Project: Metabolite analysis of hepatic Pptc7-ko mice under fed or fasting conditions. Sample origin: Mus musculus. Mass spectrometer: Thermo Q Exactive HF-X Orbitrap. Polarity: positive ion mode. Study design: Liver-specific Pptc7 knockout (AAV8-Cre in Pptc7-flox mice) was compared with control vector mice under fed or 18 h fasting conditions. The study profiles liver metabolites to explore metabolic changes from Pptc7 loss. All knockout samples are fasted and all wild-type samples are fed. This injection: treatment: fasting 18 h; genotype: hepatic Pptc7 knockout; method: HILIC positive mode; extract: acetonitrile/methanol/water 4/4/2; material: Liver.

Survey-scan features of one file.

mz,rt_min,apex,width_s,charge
146.9803,1.79,7.5e5,56,-
116.0708,1.79,6.2e5,35,-
188.0740,1.79,3.5e5,24,-
120.0657,1.80,2.2e6,6,-
183.0686,1.80,5.1e5,19,-
230.1399,1.80,3.9e5,166,-
434.7799,1.80,3.7e5,13,-
836.6088,1.80,2.6e5,37,-
205.0505,1.83,2.7e5,12,-
560.2630,1.84,9.1e5,31,-
796.5275,1.85,1.2e6,10,1
402.2638,1.85,9.6e5,7,-
548.2847,1.85,6.1e5,10,-
88.0762,1.88,7.8e5,55,-
90.0555,1.89,2.4e6,7,-
192.3314,1.90,5.1e5,11,-
98.0718,1.91,9.6e5,2,-
88.0761,1.91,8.2e5,6,-
538.2810,1.92,2.7e6,47,1
533.3258,1.92,2.5e6,39,-
498.2884,1.92,2.3e6,29,-
462.2670,1.92,2.0e6,51,-
516.2992,1.92,1.0e6,49,-
74.0607,1.92,6.1e5,10,-
166.0975,1.92,3.2e5,7,-
214.1413,1.93,2.0e6,11,-
190.1440,1.93,4.1e5,11,-
534.3289,1.95,8.1e5,38,1
102.0554,1.95,4.6e5,18,-
98.0969,1.95,4.4e5,12,-
234.0407,1.95,3.9e5,10,-
760.4424,1.95,3.5e5,6,1
561.2656,1.95,3.2e5,19,-
246.1522,1.96,3.0e6,17,1
514.2834,1.96,1.1e6,17,1
156.1383,1.96,9.2e5,13,-
444.3835,1.96,7.2e5,9,1
499.2916,1.96,5.8e5,26,-
173.0670,1.96,4.3e5,17,-
517.3024,1.96,3.4e5,25,-
206.0660,1.96,3.1e5,57,-
496.4207,1.96,2.5e5,18,-
130.1591,1.97,9.4e5,84,-
463.2704,1.97,5.5e5,51,-
192.8138,1.97,4.2e5,4,-
191.5089,1.97,3.7e5,5,-
115.0869,1.97,2.6e5,59,-
212.0587,1.98,2.7e6,11,1
81.0453,1.99,1.4e6,2,-
71.0610,1.99,1.0e6,22,-
478.3072,1.99,4.7e5,9,-
130.0500,1.99,2.9e5,7,-
142.1227,2.00,5.6e5,42,-
809.5215,2.00,2.6e5,10,1
193.1571,2.01,7.4e5,8,-
191.9855,2.01,7.3e5,10,-
194.1636,2.02,9.0e5,11,-
219.1339,2.02,3.8e5,11,-
146.1176,2.02,3.5e5,12,-
430.3678,2.03,1.5e6,10,1
137.0589,2.03,1.1e6,16,-
800.5147,2.03,7.7e5,22,-
129.0660,2.03,5.1e5,7,-
177.0882,2.03,5.0e5,22,-
232.1365,2.03,2.5e5,16,-
550.2662,2.06,1.1e6,22,1
210.0873,2.06,3.7e5,26,-
132.1020,2.06,3.0e5,16,-
166.0975,2.07,4.0e5,14,-
520.3272,2.07,2.6e5,6,-
79.9903,2.08,1.5e6,2,-
268.3881,2.08,3.4e5,8,-
136.1643,2.08,2.5e5,9,-
71.0610,2.10,1.0e6,11,-
176.0740,2.10,5.4e5,17,-
81.0453,2.11,1.3e6,3,-
113.0713,2.11,5.1e5,3,-
392.1921,2.11,2.7e5,6,-
356.3521,2.12,1.8e6,8,1
128.1071,2.12,7.8e5,69,-
521.3346,2.12,3.4e5,6,-
359.3712,2.12,3.1e5,8,-
485.3585,2.13,2.4e6,6,1
127.0867,2.13,2.5e5,17,-
233.0995,2.14,5.0e5,11,-
270.1231,2.14,2.9e5,6,-
358.3679,2.15,1.1e6,8,-
99.0558,2.15,9.5e5,99,-
98.0718,2.15,9.3e5,2,-
585.3746,2.16,5.2e5,11,1
123.0555,2.18,1.3e6,4,-
74.0971,2.18,9.1e5,106,-
293.1907,2.18,7.7e5,9,2
79.9903,2.19,1.6e6,8,-
90.0919,2.19,4.1e5,324,-
239.1026,2.19,3.5e5,14,-
98.0717,2.21,9.8e5,2,-
746.5614,2.21,2.9e5,29,-
544.3164,2.21,2.9e5,11,-
104.1074,2.22,1.0e6,11,-
